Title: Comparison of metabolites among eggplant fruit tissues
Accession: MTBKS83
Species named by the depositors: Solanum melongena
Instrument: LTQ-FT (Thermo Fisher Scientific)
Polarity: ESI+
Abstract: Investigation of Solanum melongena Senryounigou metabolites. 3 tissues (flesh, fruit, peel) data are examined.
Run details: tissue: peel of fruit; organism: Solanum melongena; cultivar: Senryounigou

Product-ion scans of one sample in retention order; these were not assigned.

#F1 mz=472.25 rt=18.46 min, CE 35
mz 236.12 | int 7,
mz 373.34 | int 4,
mz 383.24 | int 12,
mz 384.26 | int 5,
mz 397.21 | int 9,
mz 398.33 | int 4,
mz 401.20 | int 9,
mz 454.32 | int 40,
mz 455.29 | int 100,
mz 456.26 | int 25

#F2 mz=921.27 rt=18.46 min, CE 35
mz 303.12 | int 89,
mz 304.21 | int 14,
mz 305.14 | int 3,
mz 465.15 | int 28,
mz 466.22 | int 5,
mz 757.09 | int 100,
mz 758.13 | int 31,
mz 759.13 | int 10

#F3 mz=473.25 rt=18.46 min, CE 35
mz 236.19 | int 7,
mz 373.34 | int 4,
mz 383.25 | int 10,
mz 384.26 | int 5,
mz 397.22 | int 11,
mz 401.30 | int 8,
mz 454.44 | int 50,
mz 455.33 | int 100,
mz 456.30 | int 25,
mz 457.37 | int 5

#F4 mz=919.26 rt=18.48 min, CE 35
mz 303.11 | int 100,
mz 304.13 | int 11,
mz 465.17 | int 27,
mz 466.20 | int 3,
mz 757.11 | int 83,
mz 758.23 | int 26

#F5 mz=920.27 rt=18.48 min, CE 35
mz 303.11 | int 100,
mz 304.17 | int 16,
mz 465.24 | int 25,
mz 466.16 | int 5,
mz 627.19 | int 2,
mz 757.14 | int 92,
mz 758.18 | int 31,
mz 759.25 | int 7

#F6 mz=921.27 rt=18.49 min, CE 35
mz 303.11 | int 90,
mz 304.18 | int 15,
mz 305.26 | int 3,
mz 465.10 | int 32,
mz 466.09 | int 6,
mz 757.12 | int 100,
mz 758.18 | int 36,
mz 759.20 | int 9

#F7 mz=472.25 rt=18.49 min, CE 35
mz 236.19 | int 6,
mz 373.25 | int 5,
mz 383.25 | int 14,
mz 384.29 | int 6,
mz 397.27 | int 11,
mz 398.27 | int 4,
mz 401.30 | int 6,
mz 454.34 | int 41,
mz 455.32 | int 100,
mz 456.38 | int 25

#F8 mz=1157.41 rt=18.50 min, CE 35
mz 521.20 | int 14,
mz 683.13 | int 17,
mz 685.17 | int 35,
mz 830.07 | int 22,
mz 977.21 | int 39,
mz 978.25 | int 16,
mz 1137.21 | int 15,
mz 1138.56 | int 20,
mz 1139.24 | int 100,
mz 1140.32 | int 15

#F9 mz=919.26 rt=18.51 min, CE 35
mz 303.11 | int 100,
mz 304.19 | int 11,
mz 465.12 | int 24,
mz 466.18 | int 4,
mz 757.09 | int 79,
mz 758.24 | int 19

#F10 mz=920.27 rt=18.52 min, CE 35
mz 303.15 | int 100,
mz 304.14 | int 15,
mz 465.08 | int 27,
mz 466.20 | int 4,
mz 757.08 | int 100,
mz 758.20 | int 28,
mz 759.29 | int 7

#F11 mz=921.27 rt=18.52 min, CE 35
mz 303.12 | int 97,
mz 304.13 | int 18,
mz 305.13 | int 3,
mz 465.10 | int 29,
mz 466.11 | int 8,
mz 467.13 | int 2,
mz 757.11 | int 100,
mz 758.13 | int 39,
mz 759.21 | int 12

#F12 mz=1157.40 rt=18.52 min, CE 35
mz 521.26 | int 30,
mz 683.14 | int 30,
mz 685.19 | int 32,
mz 830.10 | int 20,
mz 976.28 | int 13,
mz 977.24 | int 37,
mz 1137.21 | int 31,
mz 1138.59 | int 32,
mz 1139.28 | int 100,
mz 1140.23 | int 17

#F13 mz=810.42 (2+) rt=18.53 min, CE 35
mz 666.15 | int 13,
mz 680.11 | int 53,
mz 680.90 | int 10,
mz 722.69 | int 16,
mz 736.61 | int 100,
mz 737.51 | int 21,
mz 788.66 | int 12,
mz 1065.49 | int 10,
mz 1164.56 | int 20,
mz 1165.59 | int 11

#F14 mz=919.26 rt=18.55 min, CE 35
mz 303.09 | int 100,
mz 304.25 | int 10,
mz 464.22 | int 3,
mz 465.14 | int 24,
mz 466.21 | int 5,
mz 756.18 | int 4,
mz 757.14 | int 81,
mz 758.18 | int 20

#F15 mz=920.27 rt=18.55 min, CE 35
mz 303.13 | int 100,
mz 304.11 | int 17,
mz 305.20 | int 2,
mz 465.08 | int 29,
mz 466.24 | int 5,
mz 757.10 | int 88,
mz 758.15 | int 33,
mz 759.28 | int 5

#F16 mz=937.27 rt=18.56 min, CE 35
mz 293.08 | int 27,
mz 303.20 | int 25,
mz 321.09 | int 100,
mz 482.99 | int 44,
mz 612.91 | int 28,
mz 774.49 | int 41,
mz 775.17 | int 27,
mz 847.37 | int 17,
mz 903.03 | int 24,
mz 919.24 | int 22

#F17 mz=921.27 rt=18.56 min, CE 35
mz 303.11 | int 97,
mz 304.14 | int 16,
mz 305.12 | int 3,
mz 465.07 | int 27,
mz 466.07 | int 7,
mz 757.11 | int 100,
mz 758.13 | int 37,
mz 759.16 | int 11,
mz 760.13 | int 2

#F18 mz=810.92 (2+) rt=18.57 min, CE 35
mz 680.12 | int 88,
mz 681.07 | int 25,
mz 722.65 | int 24,
mz 736.39 | int 99,
mz 737.15 | int 100,
mz 787.90 | int 17,
mz 788.84 | int 22,
mz 1164.52 | int 32,
mz 1165.51 | int 17,
mz 1221.56 | int 17

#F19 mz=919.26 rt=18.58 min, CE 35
mz 303.11 | int 100,
mz 304.16 | int 14,
mz 465.11 | int 22,
mz 466.19 | int 3,
mz 757.07 | int 93,
mz 758.22 | int 27

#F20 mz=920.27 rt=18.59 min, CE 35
mz 303.09 | int 100,
mz 304.22 | int 14,
mz 305.30 | int 2,
mz 464.40 | int 2,
mz 465.14 | int 24,
mz 466.12 | int 4,
mz 756.46 | int 9,
mz 757.19 | int 90,
mz 758.23 | int 28,
mz 759.26 | int 6

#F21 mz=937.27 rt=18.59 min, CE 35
mz 293.05 | int 28,
mz 303.07 | int 26,
mz 321.12 | int 100,
mz 482.95 | int 76,
mz 612.89 | int 46,
mz 629.01 | int 34,
mz 644.92 | int 30,
mz 774.58 | int 57,
mz 918.59 | int 24,
mz 919.36 | int 18

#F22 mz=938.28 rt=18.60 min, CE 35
mz 293.21 | int 37,
mz 303.14 | int 24,
mz 321.21 | int 100,
mz 482.90 | int 94,
mz 594.94 | int 25,
mz 612.70 | int 31,
mz 629.01 | int 29,
mz 644.90 | int 32,
mz 774.77 | int 82,
mz 919.33 | int 39

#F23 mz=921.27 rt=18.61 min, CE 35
mz 303.10 | int 99,
mz 304.17 | int 13,
mz 465.13 | int 25,
mz 466.07 | int 4,
mz 757.14 | int 100,
mz 758.14 | int 42,
mz 759.24 | int 8

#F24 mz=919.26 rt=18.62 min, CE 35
mz 303.12 | int 100,
mz 304.24 | int 13,
mz 465.08 | int 24,
mz 466.12 | int 4,
mz 756.51 | int 13,
mz 757.13 | int 73,
mz 758.20 | int 25

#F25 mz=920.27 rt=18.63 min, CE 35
mz 302.33 | int 6,
mz 303.16 | int 100,
mz 304.15 | int 16,
mz 305.18 | int 2,
mz 465.09 | int 30,
mz 466.13 | int 4,
mz 757.07 | int 100,
mz 758.14 | int 33,
mz 759.21 | int 5

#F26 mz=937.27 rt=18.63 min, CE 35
mz 292.94 | int 32,
mz 303.15 | int 20,
mz 321.02 | int 100,
mz 464.95 | int 28,
mz 482.95 | int 30,
mz 612.96 | int 40,
mz 628.03 | int 30,
mz 774.61 | int 48,
mz 918.18 | int 19,
mz 919.16 | int 60

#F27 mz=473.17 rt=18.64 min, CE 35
mz 222.28 | int 40,
mz 236.18 | int 15,
mz 272.04 | int 50,
mz 290.13 | int 37,
mz 293.10 | int 15,
mz 383.25 | int 13,
mz 401.29 | int 16,
mz 454.35 | int 72,
mz 455.28 | int 100,
mz 456.32 | int 24

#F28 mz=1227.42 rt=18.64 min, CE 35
mz 579.17 | int 3,
mz 741.01 | int 9,
mz 742.21 | int 2,
mz 903.11 | int 2,
mz 1033.14 | int 9,
mz 1034.19 | int 3,
mz 1195.19 | int 100,
mz 1196.27 | int 49

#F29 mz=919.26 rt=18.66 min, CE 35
mz 303.09 | int 100,
mz 304.16 | int 11,
mz 465.15 | int 19,
mz 466.09 | int 4,
mz 756.60 | int 12,
mz 757.20 | int 72,
mz 758.16 | int 22

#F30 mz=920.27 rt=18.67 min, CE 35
mz 303.10 | int 100,
mz 304.10 | int 13,
mz 465.10 | int 26,
mz 466.07 | int 4,
mz 757.07 | int 92,
mz 758.12 | int 32,
mz 759.16 | int 6

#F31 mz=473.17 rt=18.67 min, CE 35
mz 222.18 | int 51,
mz 254.19 | int 15,
mz 272.02 | int 97,
mz 273.07 | int 15,
mz 290.03 | int 44,
mz 293.15 | int 17,
mz 383.43 | int 25,
mz 454.40 | int 70,
mz 455.31 | int 100,
mz 456.28 | int 30

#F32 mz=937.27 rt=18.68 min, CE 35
mz 303.16 | int 48,
mz 321.15 | int 62,
mz 482.94 | int 52,
mz 613.08 | int 39,
mz 629.92 | int 43,
mz 666.35 | int 29,
mz 774.26 | int 100,
mz 776.33 | int 34,
mz 789.81 | int 30,
mz 917.93 | int 74

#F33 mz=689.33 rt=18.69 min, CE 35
mz 399.25 | int 45,
mz 600.25 | int 20,
mz 601.33 | int 28,
mz 606.55 | int 19,
mz 618.33 | int 100,
mz 619.34 | int 24,
mz 661.39 | int 45,
mz 671.38 | int 50,
mz 672.45 | int 70,
mz 673.46 | int 22

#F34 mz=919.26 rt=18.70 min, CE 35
mz 302.24 | int 5,
mz 303.13 | int 100,
mz 304.13 | int 12,
mz 465.10 | int 25,
mz 466.13 | int 4,
mz 756.43 | int 10,
mz 757.17 | int 78,
mz 758.19 | int 27

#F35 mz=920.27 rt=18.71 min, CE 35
mz 302.25 | int 3,
mz 303.15 | int 100,
mz 304.13 | int 19,
mz 465.15 | int 27,
mz 466.22 | int 5,
mz 757.09 | int 94,
mz 758.14 | int 32,
mz 759.21 | int 7

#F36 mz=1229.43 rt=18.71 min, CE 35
mz 579.27 | int 10,
mz 741.15 | int 19,
mz 742.27 | int 7,
mz 743.21 | int 12,
mz 1033.17 | int 13,
mz 1035.20 | int 11,
mz 1195.22 | int 100,
mz 1196.22 | int 56,
mz 1197.20 | int 91,
mz 1198.26 | int 40

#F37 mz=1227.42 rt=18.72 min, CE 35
mz 579.22 | int 16,
mz 580.26 | int 4,
mz 741.10 | int 24,
mz 742.17 | int 6,
mz 903.20 | int 7,
mz 1033.12 | int 19,
mz 1034.23 | int 9,
mz 1195.17 | int 100,
mz 1196.17 | int 45

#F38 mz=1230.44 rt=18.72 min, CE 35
mz 581.23 | int 5,
mz 742.14 | int 10,
mz 743.20 | int 12,
mz 1034.08 | int 10,
mz 1035.20 | int 9,
mz 1036.21 | int 5,
mz 1196.13 | int 77,
mz 1197.16 | int 100,
mz 1198.17 | int 45,
mz 1199.23 | int 12

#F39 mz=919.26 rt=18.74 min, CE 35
mz 303.10 | int 100,
mz 304.26 | int 14,
mz 465.04 | int 25,
mz 466.10 | int 5,
mz 757.09 | int 81,
mz 758.15 | int 21

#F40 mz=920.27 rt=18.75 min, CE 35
mz 302.19 | int 4,
mz 303.16 | int 100,
mz 304.16 | int 17,
mz 465.05 | int 24,
mz 466.10 | int 6,
mz 757.14 | int 99,
mz 758.13 | int 37,
mz 759.20 | int 8

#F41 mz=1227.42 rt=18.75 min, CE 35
mz 579.16 | int 15,
mz 580.32 | int 4,
mz 741.18 | int 22,
mz 742.19 | int 6,
mz 903.17 | int 6,
mz 904.30 | int 2,
mz 1033.13 | int 17,
mz 1034.26 | int 8,
mz 1195.13 | int 100,
mz 1196.15 | int 48

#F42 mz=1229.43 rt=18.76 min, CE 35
mz 579.23 | int 8,
mz 741.17 | int 16,
mz 742.16 | int 5,
mz 743.26 | int 5,
mz 1033.14 | int 10,
mz 1034.23 | int 6,
mz 1195.15 | int 100,
mz 1196.21 | int 46,
mz 1197.22 | int 41,
mz 1198.25 | int 15

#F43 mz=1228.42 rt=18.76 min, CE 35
mz 579.23 | int 11,
mz 741.13 | int 17,
mz 742.23 | int 7,
mz 743.23 | int 6,
mz 903.13 | int 5,
mz 1033.08 | int 14,
mz 1034.21 | int 9,
mz 1195.20 | int 100,
mz 1196.21 | int 48,
mz 1197.24 | int 36

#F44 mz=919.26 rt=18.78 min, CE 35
mz 303.12 | int 100,
mz 304.23 | int 11,
mz 465.06 | int 22,
mz 466.17 | int 4,
mz 757.12 | int 89,
mz 758.22 | int 21

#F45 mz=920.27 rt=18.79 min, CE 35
mz 303.14 | int 100,
mz 304.15 | int 16,
mz 305.13 | int 2,
mz 465.12 | int 28,
mz 466.17 | int 7,
mz 757.11 | int 96,
mz 758.17 | int 34,
mz 759.10 | int 7

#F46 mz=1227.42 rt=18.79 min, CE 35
mz 579.22 | int 14,
mz 741.18 | int 22,
mz 742.16 | int 3,
mz 903.94 | int 3,
mz 1033.20 | int 18,
mz 1034.22 | int 7,
mz 1098.89 | int 3,
mz 1186.20 | int 3,
mz 1195.11 | int 100,
mz 1196.28 | int 46

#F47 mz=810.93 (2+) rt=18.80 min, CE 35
mz 666.13 | int 17,
mz 680.07 | int 61,
mz 680.87 | int 10,
mz 722.64 | int 20,
mz 736.62 | int 100,
mz 737.61 | int 27,
mz 788.01 | int 16,
mz 1164.62 | int 17,
mz 1165.62 | int 11,
mz 1221.65 | int 14

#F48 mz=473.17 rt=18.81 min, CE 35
mz 165.09 | int 11,
mz 222.06 | int 100,
mz 236.28 | int 14,
mz 272.07 | int 10,
mz 293.05 | int 25,
mz 454.24 | int 36,
mz 455.20 | int 59,
mz 456.30 | int 25,
mz 457.38 | int 20,
mz 462.77 | int 10

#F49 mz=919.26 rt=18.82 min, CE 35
mz 303.12 | int 100,
mz 304.15 | int 14,
mz 465.04 | int 23,
mz 466.19 | int 4,
mz 757.15 | int 87,
mz 758.12 | int 27

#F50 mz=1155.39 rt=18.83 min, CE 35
mz 521.29 | int 7,
mz 522.23 | int 2,
mz 683.19 | int 22,
mz 684.17 | int 9,
mz 701.32 | int 3,
mz 975.31 | int 16,
mz 976.32 | int 8,
mz 1119.33 | int 2,
mz 1137.19 | int 100,
mz 1138.31 | int 22

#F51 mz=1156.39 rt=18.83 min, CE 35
mz 521.29 | int 5,
mz 539.23 | int 3,
mz 683.22 | int 12,
mz 684.23 | int 8,
mz 701.21 | int 3,
mz 975.20 | int 8,
mz 976.22 | int 6,
mz 1137.21 | int 100,
mz 1138.21 | int 41,
mz 1139.21 | int 5

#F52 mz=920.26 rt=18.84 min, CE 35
mz 303.05 | int 100,
mz 304.09 | int 17,
mz 465.14 | int 27,
mz 466.13 | int 6,
mz 757.13 | int 91,
mz 758.15 | int 24,
mz 759.22 | int 5

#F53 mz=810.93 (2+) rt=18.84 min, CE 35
mz 665.85 | int 10,
mz 679.85 | int 35,
mz 680.61 | int 32,
mz 722.72 | int 12,
mz 736.66 | int 100,
mz 737.61 | int 20,
mz 788.10 | int 20,
mz 1065.57 | int 10,
mz 1164.58 | int 18,
mz 1165.63 | int 13

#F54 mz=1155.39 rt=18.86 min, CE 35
mz 521.36 | int 8,
mz 522.28 | int 3,
mz 683.24 | int 26,
mz 684.22 | int 9,
mz 701.14 | int 3,
mz 845.25 | int 3,
mz 975.23 | int 15,
mz 976.29 | int 9,
mz 1137.19 | int 100,
mz 1138.21 | int 23

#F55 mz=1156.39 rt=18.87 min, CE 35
mz 521.30 | int 4,
mz 539.22 | int 3,
mz 683.17 | int 13,
mz 684.20 | int 6,
mz 701.13 | int 3,
mz 975.18 | int 7,
mz 976.29 | int 5,
mz 1137.22 | int 100,
mz 1138.16 | int 36,
mz 1139.21 | int 6

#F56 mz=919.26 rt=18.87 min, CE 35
mz 303.14 | int 100,
mz 304.18 | int 13,
mz 465.11 | int 26,
mz 466.21 | int 6,
mz 757.13 | int 87,
mz 758.15 | int 24

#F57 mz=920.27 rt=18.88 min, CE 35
mz 303.05 | int 100,
mz 304.17 | int 17,
mz 305.21 | int 2,
mz 465.12 | int 24,
mz 466.18 | int 8,
mz 757.11 | int 95,
mz 758.14 | int 35,
mz 759.23 | int 7

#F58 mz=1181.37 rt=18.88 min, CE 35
mz 477.07 | int 13,
mz 631.20 | int 12,
mz 657.30 | int 13,
mz 727.28 | int 27,
mz 819.21 | int 23,
mz 820.23 | int 9,
mz 889.20 | int 100,
mz 890.27 | int 33,
mz 981.32 | int 34,
mz 982.38 | int 16

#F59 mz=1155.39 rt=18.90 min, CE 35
mz 521.21 | int 8,
mz 683.29 | int 27,
mz 684.35 | int 10,
mz 701.26 | int 4,
mz 845.23 | int 4,
mz 863.19 | int 2,
mz 975.23 | int 17,
mz 976.32 | int 12,
mz 1137.27 | int 100,
mz 1138.24 | int 17

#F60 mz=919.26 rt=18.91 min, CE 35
mz 303.12 | int 100,
mz 304.13 | int 9,
mz 465.17 | int 27,
mz 466.20 | int 3,
mz 757.11 | int 87,
mz 758.11 | int 28
